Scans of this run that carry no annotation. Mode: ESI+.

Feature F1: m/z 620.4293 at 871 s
strong (>30%): 620.4280
medium (5-30%): 124.0067 158.9643 226.9546 334.2420 335.2430 352.2606 365.1053 584.4731 602.4926

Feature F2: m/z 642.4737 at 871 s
strong (>30%): 642.4719
medium (5-30%): 123.0446 226.9514 268.1375 308.2597 356.2240 369.1788 544.5101 624.4690 639.3351

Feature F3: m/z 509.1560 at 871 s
strong (>30%): 251.0667 265.0843 281.0841 507.1762
medium (5-30%): 184.8905 266.0877 269.0688 282.0823 506.2679 507.2536

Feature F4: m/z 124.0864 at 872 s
strong (>30%): 124.0863
weak (<5%): 115.9612

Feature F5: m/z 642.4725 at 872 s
strong (>30%): 642.4735
medium (5-30%): 104.9631 197.0793 226.9550 308.2498 339.2001 346.2470 356.2285 544.5173 640.3359

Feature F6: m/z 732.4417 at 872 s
strong (>30%): 664.4529 665.4597 732.4435
medium (5-30%): 216.9249 226.9536 396.2221 438.2221 666.4595 667.4638 687.4462

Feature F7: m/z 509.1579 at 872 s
strong (>30%): 265.0826 281.0772 507.1750
medium (5-30%): 165.1110 193.0819 251.0676 269.0797 306.8991 343.1311 507.2956

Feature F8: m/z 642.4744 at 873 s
strong (>30%): 642.4735
medium (5-30%): 90.9751 184.8954 216.9228 226.9596 308.2549 374.2309 398.2393 622.5364 640.8602

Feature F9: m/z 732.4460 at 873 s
strong (>30%): 664.4586
medium (5-30%): 226.9536 396.2193 438.2295 665.4651 666.4551 732.4521
weak (<5%): 362.9217 420.2125 667.4593

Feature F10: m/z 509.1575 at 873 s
strong (>30%): 265.0832 281.0775 299.0887 507.1757
medium (5-30%): 132.9908 251.0679 251.0961 266.0861 507.2617 507.3126

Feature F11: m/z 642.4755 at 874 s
strong (>30%): 642.4724
medium (5-30%): 104.9615 181.0791 226.9560 356.2285 375.2327 399.2236 505.7208 624.4714 639.3040

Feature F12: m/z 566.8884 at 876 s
strong (>30%): 158.9648 226.9536 362.9258 430.9134
medium (5-30%): 90.9773 226.9266 294.9643 296.8835 372.9542 564.6134

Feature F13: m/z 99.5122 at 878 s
strong (>30%): 88.0039 97.0098 98.0065
medium (5-30%): 78.9991 83.9996 89.0013

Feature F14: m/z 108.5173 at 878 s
strong (>30%): 87.0037 89.0064 96.0096
medium (5-30%): 77.9989 78.9972 82.9940 83.9966 88.0031 98.0141 106.0146

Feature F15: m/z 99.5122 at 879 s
strong (>30%): 88.0039 97.0091
medium (5-30%): 78.9995 79.9973 83.9971 87.0041 89.0019 96.0097 98.0067
weak (<5%): 97.1040

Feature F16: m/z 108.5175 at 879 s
strong (>30%): 87.0038 96.0092
medium (5-30%): 77.9986 86.0064 88.0025 95.0130 97.0109 98.0150 99.9483 105.0144

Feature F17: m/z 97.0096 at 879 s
strong (>30%): 77.9973 86.0062 87.0041 88.0044 97.0090
medium (5-30%): 85.0070 88.0830 89.0011 93.0006

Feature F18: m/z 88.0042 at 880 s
strong (>30%): 77.9999 86.0073
medium (5-30%): 82.9972 83.8825 84.0006 88.0031

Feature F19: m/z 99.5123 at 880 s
strong (>30%): 87.0040 88.0041 97.0106 98.0064
medium (5-30%): 77.9972 78.9974 79.9987 89.0015 90.9466 96.0092

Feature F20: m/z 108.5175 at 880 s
strong (>30%): 87.0041 96.0091
medium (5-30%): 77.9982 86.0065 105.0129
weak (<5%): 81.9379 82.9978 88.0053 94.0090 106.0129

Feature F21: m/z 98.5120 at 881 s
strong (>30%): 87.0048 96.0092
medium (5-30%): 77.9989 82.9956 97.0091
weak (<5%): 78.9992 79.9971 81.0726 88.0073 93.0026

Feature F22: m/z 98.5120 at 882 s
strong (>30%): 87.0040 96.0091
medium (5-30%): 77.9973 88.0045 97.0107
weak (<5%): 78.9991 86.9747

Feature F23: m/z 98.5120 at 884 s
strong (>30%): 87.0036 96.0093
medium (5-30%): 77.9994 88.0038 97.0077
weak (<5%): 79.0172 82.9966 88.0229

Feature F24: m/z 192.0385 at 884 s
strong (>30%): 123.9679 128.9478 134.0207 146.9660 160.0140 167.0176 167.9563 172.0234 187.0660 192.0356

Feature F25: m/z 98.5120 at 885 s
strong (>30%): 87.0044 96.0091
medium (5-30%): 77.9990 97.0098
weak (<5%): 88.0052 88.0241 90.9469 95.0125

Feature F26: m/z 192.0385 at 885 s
strong (>30%): 123.9672 128.9495 131.9714 141.0258 146.9642 172.0294 175.0384 178.0552 190.0672 192.0398

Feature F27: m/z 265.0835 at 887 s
strong (>30%): 159.0349 177.0430 182.0506 195.0548 200.0588 218.0739 265.0871
medium (5-30%): 141.0238 178.0463 220.9030

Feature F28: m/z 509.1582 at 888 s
strong (>30%): 251.0681 281.0794
medium (5-30%): 213.0558 252.0737 265.0843 269.0782 282.0815 299.0903
weak (<5%): 267.1050 386.1062

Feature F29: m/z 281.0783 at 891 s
strong (>30%): 216.0280 257.9037 281.0822
medium (5-30%): 190.8734 193.0114 198.0236 236.1380 258.0795 259.8933 272.0691

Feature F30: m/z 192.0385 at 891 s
strong (>30%): 105.9637 126.9562 128.9508 146.9596 160.0182 172.0244 185.0570 190.0337 192.0355
medium (5-30%): 175.0375

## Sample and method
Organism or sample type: Citrus sinensis
Mass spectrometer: maXis 4G
Study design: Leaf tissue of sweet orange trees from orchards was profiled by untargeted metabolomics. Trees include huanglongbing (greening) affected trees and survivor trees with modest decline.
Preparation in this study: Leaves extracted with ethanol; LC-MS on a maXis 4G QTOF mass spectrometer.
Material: leaf
Extract: ethanol
Method: maXis 4G LC-MS
Dataset: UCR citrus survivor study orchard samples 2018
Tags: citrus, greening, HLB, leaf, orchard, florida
